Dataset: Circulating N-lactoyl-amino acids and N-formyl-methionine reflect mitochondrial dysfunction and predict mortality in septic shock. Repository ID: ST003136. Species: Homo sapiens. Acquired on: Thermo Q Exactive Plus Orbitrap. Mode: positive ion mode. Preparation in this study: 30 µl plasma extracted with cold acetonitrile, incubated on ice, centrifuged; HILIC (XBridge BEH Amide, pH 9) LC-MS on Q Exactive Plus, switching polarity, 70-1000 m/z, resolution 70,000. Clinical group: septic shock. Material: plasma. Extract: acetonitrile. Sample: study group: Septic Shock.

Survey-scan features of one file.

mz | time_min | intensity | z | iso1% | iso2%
207.076 | 3.92 | 8.4e4 | - | - | -
208.100 | 3.92 | 7.5e4 | - | - | -
237.087 | 3.92 | 7.3e4 | - | - | -
285.084 | 3.94 | 5.5e5 | 1 | 13 | -
544.305 | 3.94 | 5.3e5 | 1 | 28 | -
323.160 | 3.94 | 4.4e5 | 1 | 15 | -
224.128 | 3.94 | 4.0e5 | - | - | -
169.105 | 3.94 | 2.7e5 | - | - | -
376.269 | 3.94 | 2.2e5 | - | - | -
300.180 | 3.94 | 1.6e5 | - | - | -
326.196 | 3.94 | 1.4e5 | - | - | -
238.071 | 3.94 | 1.2e5 | - | - | -
321.155 | 3.94 | 1.1e5 | - | - | -
136.048 | 3.94 | 9.9e4 | - | - | -
428.185 | 3.94 | 8.3e4 | - | - | -
211.069 | 3.94 | 7.9e4 | - | - | -
301.059 | 3.94 | 6.5e4 | - | - | -
100.076 | 3.96 | 1.1e6 | - | - | -
174.112 | 3.96 | 5.9e5 | - | - | -
379.107 | 3.96 | 3.4e5 | 1 | 17 | -
224.074 | 3.96 | 1.9e5 | - | - | -
501.262 | 3.96 | 7.2e4 | - | - | -
461.905 | 3.98 | 4.3e5 | 1 | 11 | -
275.106 | 3.98 | 1.3e5 | - | - | -
162.112 | 3.98 | 1.3e5 | - | - | -
158.027 | 3.98 | 1.1e5 | - | - | -
297.088 | 3.98 | 8.8e4 | - | - | -
208.118 | 3.98 | 8.6e4 | - | - | -
183.069 | 4.00 | 5.2e5 | - | - | -
205.051 | 4.00 | 2.4e5 | - | - | -
416.592 | 4.00 | 1.4e5 | 2 | 33 | -
325.175 | 4.00 | 1.2e5 | - | - | -
505.294 | 4.00 | 1.1e5 | - | - | -
176.037 | 4.02 | 4.3e5 | - | - | -
542.289 | 4.02 | 4.3e5 | 1 | 31 | -
270.170 | 4.02 | 3.3e5 | - | - | -
474.321 | 4.02 | 2.1e5 | 1 | 30 | -
104.992 | 4.02 | 1.8e5 | - | - | -
290.196 | 4.02 | 1.6e5 | - | - | -
195.088 | 4.02 | 1.1e5 | - | - | -
196.097 | 4.02 | 9.9e4 | - | - | -
374.253 | 4.02 | 9.5e4 | - | - | -
359.124 | 4.02 | 9.3e4 | - | - | -
73.076 | 4.02 | 9.1e4 | - | - | -
347.158 | 4.02 | 8.1e4 | - | - | -
160.133 | 4.02 | 8.1e4 | - | - | -
281.149 | 4.02 | 6.7e4 | - | - | -
428.300 | 4.04 | 1.3e6 | 1 | 25 | -
132.081 | 4.04 | 1.1e6 | 1 | 8 | -
157.076 | 4.04 | 5.7e5 | - | - | -
176.128 | 4.04 | 4.0e5 | - | - | -
264.123 | 4.04 | 2.8e5 | - | - | -
440.285 | 4.04 | 2.3e5 | - | - | -
265.035 | 4.04 | 2.0e5 | - | - | -
301.154 | 4.04 | 1.9e5 | - | - | -
172.060 | 4.04 | 1.4e5 | - | - | -
517.330 | 4.04 | 1.4e5 | - | - | -
484.311 | 4.04 | 1.4e5 | - | - | -
212.127 | 4.04 | 1.2e5 | - | - | -
587.285 | 4.04 | 1.0e5 | - | - | -
606.301 | 4.04 | 8.6e4 | - | - | -
611.283 | 4.04 | 7.2e4 | - | - | -
130.065 | 4.06 | 9.1e5 | 1 | 11 | -
206.095 | 4.06 | 6.0e5 | - | - | -
131.049 | 4.06 | 5.5e5 | - | - | -
170.060 | 4.06 | 4.3e5 | - | - | -
344.102 | 4.06 | 4.1e5 | - | - | -
305.186 | 4.06 | 3.3e5 | 1 | 26 | -
396.259 | 4.06 | 3.0e5 | - | - | -
431.168 | 4.06 | 3.0e5 | - | - | -
143.073 | 4.06 | 2.7e5 | - | - | -
462.197 | 4.06 | 2.5e5 | - | - | -
115.054 | 4.06 | 2.4e5 | - | - | -
679.222 | 4.06 | 1.8e5 | - | - | -
160.076 | 4.06 | 1.8e5 | - | - | -
218.092 | 4.06 | 1.8e5 | - | - | -
219.076 | 4.06 | 1.8e5 | - | - | -
221.092 | 4.06 | 1.6e5 | - | - | -
201.066 | 4.06 | 1.5e5 | - | - | -
701.204 | 4.06 | 1.4e5 | - | - | -
467.152 | 4.06 | 1.4e5 | - | - | -
489.093 | 4.06 | 1.2e5 | - | - | -
97.028 | 4.06 | 9.1e4 | - | - | -
325.152 | 4.06 | 8.9e4 | - | - | -
203.081 | 4.06 | 8.4e4 | - | - | -
346.222 | 4.06 | 8.3e4 | - | - | -
317.160 | 4.06 | 7.5e4 | - | - | -
323.196 | 4.06 | 6.5e4 | - | - | -
607.311 | 4.08 | 1.2e6 | 1 | 40 | -
180.102 | 4.08 | 7.3e5 | 1 | 11 | -
759.286 | 4.08 | 3.8e5 | 1 | 43 | -
357.188 | 4.08 | 3.2e5 | - | - | -
285.144 | 4.08 | 3.0e5 | - | - | -
117.057 | 4.08 | 2.7e5 | - | - | -
176.068 | 4.08 | 2.6e5 | - | - | -
335.206 | 4.08 | 2.5e5 | - | - | -
189.067 | 4.08 | 2.2e5 | - | - | -
352.232 | 4.08 | 2.1e5 | - | - | -
317.196 | 4.08 | 1.9e5 | - | - | -
142.065 | 4.08 | 1.6e5 | - | - | -
138.055 | 4.08 | 1.6e5 | - | - | -
781.267 | 4.08 | 1.2e5 | 1 | 49 | -
491.107 | 4.08 | 1.0e5 | - | - | -
268.104 | 4.08 | 8.3e4 | - | - | -
91.054 | 4.10 | 1.2e6 | 1 | 9 | -
281.031 | 4.10 | 9.4e5 | - | - | -
475.133 | 4.10 | 7.0e5 | 1 | 31 | -
126.012 | 4.10 | 5.5e5 | - | - | -
260.047 | 4.10 | 2.6e5 | - | - | -
144.102 | 4.10 | 2.6e5 | - | - | -
87.055 | 4.10 | 2.2e5 | - | - | -
513.299 | 4.10 | 2.2e5 | 1 | 40 | -
306.985 | 4.10 | 2.2e5 | - | - | -
657.312 | 4.10 | 2.1e5 | 1 | 41 | -
758.568 | 4.10 | 1.7e5 | 1 | 55 | -
761.300 | 4.10 | 1.5e5 | 1 | 58 | -
115.039 | 4.10 | 1.5e5 | - | - | -
385.219 | 4.10 | 1.3e5 | - | - | -
379.233 | 4.10 | 1.3e5 | - | - | -
99.066 | 4.10 | 1.3e5 | - | - | -
302.150 | 4.10 | 1.1e5 | - | - | -
785.298 | 4.10 | 1.1e5 | - | - | -
342.178 | 4.10 | 1.1e5 | - | - | -
257.074 | 4.10 | 1.0e5 | - | - | -
329.147 | 4.10 | 1.0e5 | - | - | -
417.165 | 4.10 | 9.3e4 | - | - | -
319.176 | 4.10 | 9.1e4 | - | - | -
782.568 | 4.10 | 8.7e4 | - | - | -
588.289 | 4.10 | 6.9e4 | - | - | -
890.014 | 4.12 | 1.3e6 | 1 | 33 | 34
167.083 | 4.12 | 1.2e6 | - | - | -
158.117 | 4.12 | 1.2e6 | - | - | -
190.086 | 4.12 | 1.1e6 | 1 | 18 | -
115.075 | 4.12 | 1.0e6 | - | - | -
615.315 | 4.12 | 7.8e5 | 1 | 31 | -
609.328 | 4.12 | 7.7e5 | 1 | 48 | -
121.078 | 4.12 | 6.7e5 | - | - | -
321.180 | 4.12 | 5.8e5 | 1 | 23 | -
287.160 | 4.12 | 5.7e5 | 1 | 13 | -
77.038 | 4.12 | 4.6e5 | - | - | -
763.317 | 4.12 | 4.4e5 | - | - | -
93.070 | 4.12 | 4.4e5 | - | - | -
253.056 | 4.12 | 4.4e5 | - | - | -
911.996 | 4.12 | 4.3e5 | 1 | 31 | 32
596.350 | 4.12 | 4.1e5 | - | - | -
623.306 | 4.12 | 3.8e5 | - | - | -
639.301 | 4.12 | 3.7e5 | - | - | -
307.165 | 4.12 | 3.6e5 | - | - | -
198.062 | 4.12 | 3.1e5 | - | - | -
102.046 | 4.12 | 2.5e5 | - | - | -
119.073 | 4.12 | 2.4e5 | - | - | -
148.076 | 4.12 | 2.4e5 | - | - | -
605.296 | 4.12 | 2.1e5 | - | - | -
386.237 | 4.12 | 2.1e5 | - | - | -
79.054 | 4.12 | 1.9e5 | - | - | -
625.321 | 4.12 | 1.8e5 | - | - | -
105.070 | 4.12 | 1.8e5 | - | - | -
74.023 | 4.12 | 1.7e5 | - | - | -
426.284 | 4.12 | 1.6e5 | - | - | -
184.097 | 4.12 | 1.4e5 | - | - | -
104.062 | 4.12 | 1.3e5 | - | - | -
314.149 | 4.12 | 1.3e5 | - | - | -
210.089 | 4.12 | 1.3e5 | - | - | -
430.264 | 4.12 | 1.0e5 | - | - | -
645.288 | 4.12 | 1.0e5 | - | - | -
188.176 | 4.12 | 1.0e5 | - | - | -
236.170 | 4.12 | 9.7e4 | - | - | -
156.102 | 4.12 | 9.2e4 | - | - | -
132.066 | 4.12 | 7.9e4 | - | - | -
126.091 | 4.12 | 7.5e4 | - | - | -
651.386 | 4.12 | 7.4e4 | - | - | -
345.213 | 4.12 | 6.8e4 | - | - | -
311.160 | 4.12 | 6.8e4 | - | - | -
765.333 | 4.14 | 1.3e6 | 1 | 46 | -
207.112 | 4.14 | 5.8e5 | - | - | -
210.050 | 4.14 | 5.7e5 | - | - | -
723.880 | 4.14 | 5.0e5 | 1 | 20 | 42
247.048 | 4.14 | 3.7e5 | - | - | -
641.318 | 4.14 | 3.6e5 | 1 | 33 | 27
163.086 | 4.14 | 3.6e5 | - | - | -
275.124 | 4.14 | 3.1e5 | - | - | -
915.991 | 4.14 | 3.0e5 | - | - | -
654.228 | 4.14 | 2.7e5 | 1 | 44 | -
174.055 | 4.14 | 2.6e5 | - | - | -
912.928 | 4.14 | 2.3e5 | - | - | -
621.290 | 4.14 | 2.0e5 | - | - | -
473.117 | 4.14 | 1.9e5 | - | - | -
637.286 | 4.14 | 1.8e5 | - | - | -
150.055 | 4.14 | 1.7e5 | - | - | -
124.039 | 4.14 | 1.6e5 | - | - | -
121.065 | 4.14 | 1.6e5 | - | - | -
313.162 | 4.14 | 1.4e5 | - | - | -
371.123 | 4.14 | 1.4e5 | - | - | -
214.087 | 4.14 | 1.4e5 | - | - | -
516.273 | 4.14 | 1.3e5 | - | - | -
234.167 | 4.14 | 1.3e5 | - | - | -
240.123 | 4.14 | 1.3e5 | - | - | -
472.244 | 4.14 | 1.2e5 | - | - | -
649.322 | 4.14 | 1.1e5 | - | - | -
794.467 | 4.14 | 1.1e5 | - | - | -
653.280 | 4.14 | 1.0e5 | - | - | -
97.065 | 4.14 | 9.8e4 | - | - | -
470.228 | 4.14 | 9.3e4 | - | - | -
78.046 | 4.14 | 8.3e4 | - | - | -
380.255 | 4.14 | 7.8e4 | - | - | -
200.140 | 4.14 | 7.4e4 | - | - | -
765.867 | 4.14 | 6.9e4 | - | - | -
663.299 | 4.14 | 6.6e4 | - | - | -
707.906 | 4.16 | 1.2e6 | 1 | 14 | 31
685.924 | 4.16 | 8.6e5 | 1 | 19 | 37
303.095 | 4.16 | 7.9e5 | - | - | -
894.010 | 4.16 | 6.8e5 | 1 | 26 | 31
477.212 | 4.16 | 5.3e5 | 1 | 41 | -
214.143 | 4.16 | 4.3e5 | - | - | -
290.134 | 4.16 | 4.1e5 | - | - | -
85.028 | 4.16 | 3.9e5 | - | - | -
877.022 | 4.16 | 3.8e5 | - | - | -
86.096 | 4.16 | 3.5e5 | - | - | -
345.142 | 4.16 | 3.1e5 | - | - | -
166.017 | 4.16 | 2.5e5 | - | - | -
787.315 | 4.16 | 2.3e5 | - | - | -
319.069 | 4.16 | 2.2e5 | - | - | -
488.239 | 4.16 | 2.1e5 | - | - | -
330.165 | 4.16 | 1.8e5 | - | - | -
173.081 | 4.16 | 1.5e5 | - | - | -
228.026 | 4.16 | 1.2e5 | - | - | -
206.045 | 4.16 | 1.1e5 | - | - | -
147.827 | 4.16 | 1.0e5 | - | - | -
546.326 | 4.16 | 1.0e5 | - | - | -
602.296 | 4.16 | 8.2e4 | - | - | -
786.599 | 4.16 | 6.3e4 | - | - | -
323.160 | 4.18 | 5.7e5 | - | - | -
261.094 | 4.18 | 3.1e5 | - | - | -
343.164 | 4.18 | 2.2e5 | - | - | -
490.285 | 4.18 | 1.5e5 | - | - | -
135.003 | 4.18 | 1.2e5 | - | - | -
646.415 | 4.18 | 9.4e4 | - | - | -
764.876 | 4.18 | 9.2e4 | - | - | -
629.272 | 4.18 | 7.5e4 | - | - | -
268.090 | 4.20 | 4.2e5 | - | - | -
446.259 | 4.20 | 3.6e5 | - | - | -
154.061 | 4.20 | 3.5e5 | - | - | -
256.096 | 4.20 | 3.2e5 | - | - | -
817.019 | 4.20 | 3.1e5 | - | - | -
309.142 | 4.20 | 2.0e5 | - | - | -
254.136 | 4.20 | 1.2e5 | - | - | -
203.139 | 4.20 | 1.0e5 | - | - | -
85.040 | 4.20 | 8.8e4 | - | - | -
632.362 | 4.20 | 8.3e4 | - | - | -
138.091 | 4.20 | 8.0e4 | - | - | -
402.233 | 4.22 | 7.0e5 | - | - | -
304.161 | 4.22 | 5.8e5 | - | - | -
304.211 | 4.22 | 2.9e5 | - | - | -
326.145 | 4.22 | 2.8e5 | - | - | -
223.020 | 4.22 | 1.2e5 | - | - | -
248.077 | 4.22 | 1.0e5 | - | - | -
247.106 | 4.22 | 8.6e4 | - | - | -
693.361 | 4.22 | 8.3e4 | - | - | -
219.097 | 4.22 | 8.0e4 | - | - | -
203.102 | 4.24 | 6.6e5 | - | - | -
985.946 | 4.24 | 6.3e5 | 1 | 27 | -
100.992 | 4.24 | 5.1e5 | - | - | -
981.949 | 4.24 | 4.6e5 | - | - | -
363.162 | 4.24 | 3.2e5 | - | - | -
495.147 | 4.24 | 1.6e5 | - | - | -
407.188 | 4.24 | 1.2e5 | - | - | -
489.299 | 4.24 | 1.1e5 | - | - | -
968.958 | 4.24 | 1.0e5 | - | - | -
341.180 | 4.24 | 9.6e4 | - | - | -
158.092 | 4.24 | 7.6e4 | - | - | -
281.149 | 4.24 | 7.4e4 | - | - | -
358.207 | 4.26 | 1.3e6 | 1 | 15 | -
133.099 | 4.26 | 3.6e5 | - | - | -
161.092 | 4.26 | 2.9e5 | - | - | -
188.092 | 4.26 | 2.2e5 | - | - | -
764.320 | 4.26 | 1.8e5 | - | - | -
249.115 | 4.26 | 1.5e5 | - | - | -
87.093 | 4.26 | 1.3e5 | - | - | -
519.194 | 4.26 | 1.3e5 | - | - | -
143.081 | 4.26 | 1.3e5 | - | - | -
279.159 | 4.26 | 7.8e4 | - | - | -
297.154 | 4.27 | 7.4e5 | - | - | -
319.136 | 4.27 | 4.4e5 | - | - | -
173.128 | 4.27 | 3.9e5 | - | - | -
101.105 | 4.27 | 3.8e5 | - | - | -
484.244 | 4.27 | 3.5e5 | 1 | 27 | -
263.102 | 4.27 | 3.4e5 | - | - | -
402.285 | 4.27 | 2.7e5 | - | - | -
104.769 | 4.27 | 1.9e5 | - | - | -
184.064 | 4.27 | 1.7e5 | - | - | -
403.188 | 4.27 | 1.5e5 | - | - | -
624.311 | 4.27 | 1.5e5 | - | - | -
190.107 | 4.27 | 1.4e5 | - | - | -
477.186 | 4.27 | 1.2e5 | - | - | -
347.160 | 4.27 | 1.1e5 | - | - | -
285.936 | 4.27 | 1.1e5 | - | - | -
170.081 | 4.27 | 9.1e4 | - | - | -
188.066 | 4.27 | 8.6e4 | - | - | -
353.219 | 4.29 | 1.2e6 | 2 | 37 | -
655.296 | 4.29 | 5.9e5 | 1 | 34 | -
212.103 | 4.29 | 5.7e5 | - | - | -
558.882 | 4.29 | 5.0e5 | 1 | 20 | -
313.930 | 4.29 | 4.5e5 | - | - | -
305.186 | 4.29 | 4.1e5 | 1 | 15 | -
132.066 | 4.29 | 4.0e5 | - | - | -
90.055 | 4.29 | 3.2e5 | - | - | -
818.887 | 4.29 | 3.2e5 | - | - | -
705.433 | 4.29 | 2.9e5 | 1 | 40 | -
88.542 | 4.29 | 2.8e5 | - | - | -
242.051 | 4.29 | 1.9e5 | - | - | -
691.318 | 4.29 | 1.5e5 | - | - | -
194.462 | 4.29 | 1.4e5 | - | - | -
890.917 | 4.29 | 1.3e5 | - | - | -
300.134 | 4.29 | 1.1e5 | - | - | -
558.855 | 4.29 | 1.0e5 | - | - | -
306.137 | 4.31 | 7.5e5 | 1 | 13 | -
86.539 | 4.31 | 7.5e5 | - | - | -
230.139 | 4.31 | 5.4e5 | - | - | -
192.101 | 4.31 | 3.5e5 | - | - | -
891.943 | 4.31 | 3.3e5 | - | - | -
198.719 | 4.31 | 3.2e5 | - | - | -
386.983 | 4.31 | 3.2e5 | - | - | -
429.165 | 4.31 | 2.8e5 | - | - | -
355.263 | 4.31 | 2.6e5 | 1 | 21 | -
237.112 | 4.31 | 2.6e5 | - | - | -
273.170 | 4.31 | 2.3e5 | - | - | -
92.877 | 4.31 | 2.2e5 | - | - | -
237.148 | 4.31 | 1.9e5 | - | - | -
286.060 | 4.31 | 1.6e5 | - | - | -
531.894 | 4.31 | 1.6e5 | - | - | -
331.941 | 4.31 | 1.6e5 | - | - | -
155.045 | 4.31 | 1.6e5 | - | - | -
288.180 | 4.31 | 1.5e5 | - | - | -
477.150 | 4.31 | 1.4e5 | - | - | -
317.149 | 4.31 | 1.3e5 | - | - | -
659.805 | 4.31 | 1.3e5 | - | - | -
295.920 | 4.31 | 1.2e5 | - | - | -
541.878 | 4.31 | 1.2e5 | - | - | -
86.650 | 4.31 | 1.1e5 | - | - | -
686.795 | 4.31 | 1.1e5 | - | - | -
97.076 | 4.31 | 1.1e5 | - | - | -
361.139 | 4.31 | 1.0e5 | - | - | -
386.947 | 4.31 | 9.4e4 | - | - | -
287.139 | 4.31 | 8.2e4 | - | - | -
369.165 | 4.31 | 8.0e4 | - | - | -
898.934 | 4.31 | 7.3e4 | - | - | -
328.119 | 4.31 | 7.0e4 | - | - | -
179.045 | 4.31 | 6.4e4 | - | - | -
767.349 | 4.33 | 1.1e6 | 1 | 44 | -
245.077 | 4.33 | 8.7e5 | - | - | -
815.815 | 4.33 | 5.2e5 | 1 | 15 | -
837.887 | 4.33 | 3.8e5 | - | - | -
414.053 | 4.33 | 3.6e5 | - | - | -
267.059 | 4.33 | 3.1e5 | - | - | -
209.056 | 4.33 | 2.8e5 | - | - | -
200.092 | 4.33 | 2.7e5 | - | - | -
581.122 | 4.33 | 2.1e5 | - | - | -
69.998 | 4.33 | 1.9e5 | - | - | -
352.053 | 4.33 | 1.9e5 | - | - | -
255.159 | 4.33 | 1.8e5 | - | - | -
370.064 | 4.33 | 1.7e5 | - | - | -
384.222 | 4.33 | 1.4e5 | - | - | -
295.151 | 4.33 | 1.4e5 | - | - | -
277.104 | 4.33 | 1.3e5 | - | - | -
532.117 | 4.33 | 1.2e5 | - | - | -
431.181 | 4.33 | 1.2e5 | - | - | -
224.115 | 4.33 | 1.2e5 | - | - | -
235.118 | 4.33 | 1.1e5 | - | - | -
266.105 | 4.33 | 1.0e5 | - | - | -
219.138 | 4.33 | 1.0e5 | - | - | -
198.525 | 4.33 | 7.7e4 | - | - | -
277.045 | 4.33 | 7.4e4 | - | - | -
203.116 | 4.33 | 6.6e4 | - | - | -
775.847 | 4.33 | 6.5e4 | - | - | -
122.096 | 4.33 | 6.3e4 | - | - | -
275.110 | 4.35 | 8.6e5 | - | - | -
689.302 | 4.35 | 3.4e5 | 1 | 32 | -
324.058 | 4.35 | 2.9e5 | - | - | -
126.012 | 4.35 | 2.7e5 | - | - | -
546.253 | 4.35 | 2.4e5 | - | - | -
125.004 | 4.35 | 2.0e5 | - | - | -
210.020 | 4.35 | 1.8e5 | - | - | -
263.139 | 4.35 | 1.8e5 | - | - | -
184.528 | 4.35 | 1.6e5 | - | - | -
368.048 | 4.35 | 1.5e5 | - | - | -
167.027 | 4.35 | 1.4e5 | - | - | -
391.284 | 4.35 | 1.3e5 | - | - | -
640.305 | 4.35 | 1.3e5 | - | - | -
223.108 | 4.35 | 1.1e5 | - | - | -
653.246 | 4.35 | 9.6e4 | - | - | -
598.088 | 4.35 | 7.9e4 | - | - | -
122.060 | 4.35 | 7.1e4 | - | - | -
128.107 | 4.35 | 6.8e4 | - | - | -
242.100 | 4.37 | 7.5e5 | - | - | -
142.086 | 4.37 | 6.6e5 | - | - | -
673.307 | 4.37 | 2.6e5 | - | - | -
289.060 | 4.37 | 1.6e5 | - | - | -
675.322 | 4.37 | 1.3e5 | - | - | -
156.022 | 4.37 | 1.2e5 | - | - | -
154.086 | 4.37 | 1.0e5 | - | - | -
